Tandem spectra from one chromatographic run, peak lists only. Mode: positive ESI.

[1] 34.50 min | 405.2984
71.0269 73
99.1381 384
113.1237 496
127.0757 470
133.1230 93
141.1490 472
149.0394 370
184.1744 58
233.1286 57
247.1247 999
251.2320 80
261.2172 376
265.2361 278
275.1968 492
288.7556 165
291.3641 94
293.2684 245
300.2181 46
303.2143 103
307.2288 442
308.0319 73
327.3150 71
328.3726 45
329.3988 393
333.0135 69
339.3991 226
345.3606 139
347.2508 289
349.2656 158
350.4033 88
351.6717 52
361.3367 53
362.8648 49
369.6531 50
387.4746 994
388.2854 149

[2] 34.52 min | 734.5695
184.0361 999
184.8316 62
470.3418 40
476.4638 34
494.3591 185
611.6062 49
634.5815 89
636.6950 37
691.6534 35
706.6749 38
716.6524 190
717.5740 60

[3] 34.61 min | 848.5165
184.0522 35
296.0428 36
341.3511 148
342.2642 37
392.3201 999
439.3657 101
457.4471 41
519.4437 89
546.4107 40
557.5740 61
562.3740 49
564.4860 76
575.5337 110
580.3564 84
602.5932 36
610.5072 159
636.6758 132
642.7209 66
663.7482 34
675.6707 36
676.6591 41
680.6136 63
682.6337 76
689.8147 39
698.6315 53
707.7638 114
761.6916 44
764.7767 55
780.5805 69
782.7637 74
789.7013 49
796.6585 48
812.7025 115
816.7324 225
830.6211 975
831.6656 40

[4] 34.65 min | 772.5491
184.0222 954
184.9807 43
364.3928 113
532.4458 155
587.6801 35
613.6779 58
615.0424 42
631.7727 287
672.6560 64
674.6812 31
701.1071 33
713.6562 76
725.7510 30
729.7295 41
740.6523 36
754.6898 999
755.7850 103
764.0014 39

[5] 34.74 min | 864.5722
341.3624 443
395.3763 48
439.4160 999
464.4351 62
477.5504 65
479.4715 69
509.2557 48
510.3611 51
562.5136 545
579.8242 47
580.5509 162
602.5533 272
639.6005 80
652.5935 50
655.6581 168
679.7256 67
687.7059 61
689.6090 153
723.6846 119
732.6728 133
776.7682 63
777.5931 102
778.6378 44
780.5343 193
782.7012 68
803.8058 49
805.7349 164
806.7725 58
812.6124 309
820.6186 50
821.5941 70
828.7665 69
830.7194 283
832.6503 193
846.6607 539
847.6937 47

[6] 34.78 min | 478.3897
158.1862 70
166.0990 40
167.0609 44
184.0493 72
210.9691 59
263.2841 43
294.1187 62
296.1698 73
310.1285 52
313.2599 61
330.2610 51
333.3699 78
341.3753 59
347.3290 47
353.2837 45
363.3607 41
380.3273 43
386.3680 41
388.3541 55
391.3073 119
393.0631 102
405.4824 101
412.3646 86
418.4834 135
419.2802 71
420.2119 74
427.2472 56
434.4766 63
436.1870 107
443.5124 114
444.4315 51
446.4681 123
447.4487 54
459.8425 128
460.5400 999
461.3931 560

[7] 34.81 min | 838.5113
120.9662 54
145.9984 38
146.9820 38
160.9970 62
164.0079 64
184.0732 999
202.0253 30
204.0399 159
290.0754 47
341.3047 86
486.7891 32
539.3692 40
609.4124 58
653.5704 35
655.4883 113
655.6194 91
679.4874 142
697.5012 410
707.3893 67
715.5081 91
750.4273 43
777.4620 42
779.4961 31
779.6096 49
795.4791 125
838.5101 130

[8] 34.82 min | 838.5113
184.0574 121
290.0836 36
341.2751 80
390.2791 36
429.4435 36
447.4382 38
584.4130 39
596.6782 36
597.6021 73
602.4668 57
612.5327 71
653.6249 806
655.7162 57
679.6995 201
697.5399 999
698.5142 36
706.9114 83
715.5741 220
720.5651 35
722.4693 36
732.3831 55
738.7100 49
749.5253 41
750.5624 92
751.5586 37
777.6716 185
778.6836 145
779.6583 647
780.6817 54
794.7935 190
795.6854 815
802.5352 135
804.0352 35
804.8434 46
806.7332 136
820.5760 996

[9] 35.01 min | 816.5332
183.9776 199
184.9882 36
296.1725 52
307.2974 58
371.3135 33
373.3154 68
389.3719 31
391.3683 50
392.3766 294
407.4250 146
416.2933 44
425.2379 91
478.4291 45
505.3903 35
530.4032 44
548.3560 33
631.7748 74
639.7005 63
642.4772 56
657.7334 78
673.6697 35
675.5918 351
676.6796 55
716.6743 38
718.7035 32
755.6183 50
757.6448 122
762.8216 42
764.6678 84
772.2043 32
773.6145 46
780.7759 171
782.6391 451
798.6474 999
799.2966 50
799.9568 35

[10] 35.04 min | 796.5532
184.0065 716
390.3814 86
405.4827 35
407.1951 46
613.6500 67
637.6457 53
655.1096 70
655.7190 824
656.5976 40
695.8243 36
696.5615 67
698.7999 66
737.6005 819
738.6983 85
752.8191 34
753.6049 48
760.6542 60
764.6090 32
778.6513 999
779.6207 83

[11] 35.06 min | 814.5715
183.9750 483
390.3916 65
439.4995 31
464.4205 36
548.4464 34
591.6995 51
602.5078 75
629.6630 504
634.6090 54
637.5847 42
655.5564 185
660.5554 34
672.9740 66
673.5949 877
674.6154 278
714.5754 34
753.6349 48
755.5920 190
762.6440 38
770.5852 58
771.5249 100
778.5688 249
780.7521 108
782.6281 63
796.6439 999
797.7181 61

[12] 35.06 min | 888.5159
95.0092 43
95.0855 89
142.0265 75
155.0113 54
159.0659 106
168.0293 41
184.0731 806
189.1261 60
199.0838 46
266.0035 94
310.3108 95
341.3047 809
402.2631 43
425.3257 999
473.8293 40
606.0952 42
614.1649 38
725.7414 42
810.7268 41
829.5090 54
879.8471 47

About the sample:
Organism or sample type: Papio anubis
Instrument: LTQ Orbitrap Velos (Thermo Scientific)
Study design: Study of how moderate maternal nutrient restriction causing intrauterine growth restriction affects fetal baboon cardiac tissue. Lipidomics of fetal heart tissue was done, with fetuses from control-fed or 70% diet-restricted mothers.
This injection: material: fetal cardiac tissue
Title: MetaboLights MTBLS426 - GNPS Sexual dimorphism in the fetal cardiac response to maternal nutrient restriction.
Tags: Papio anubis
Accession: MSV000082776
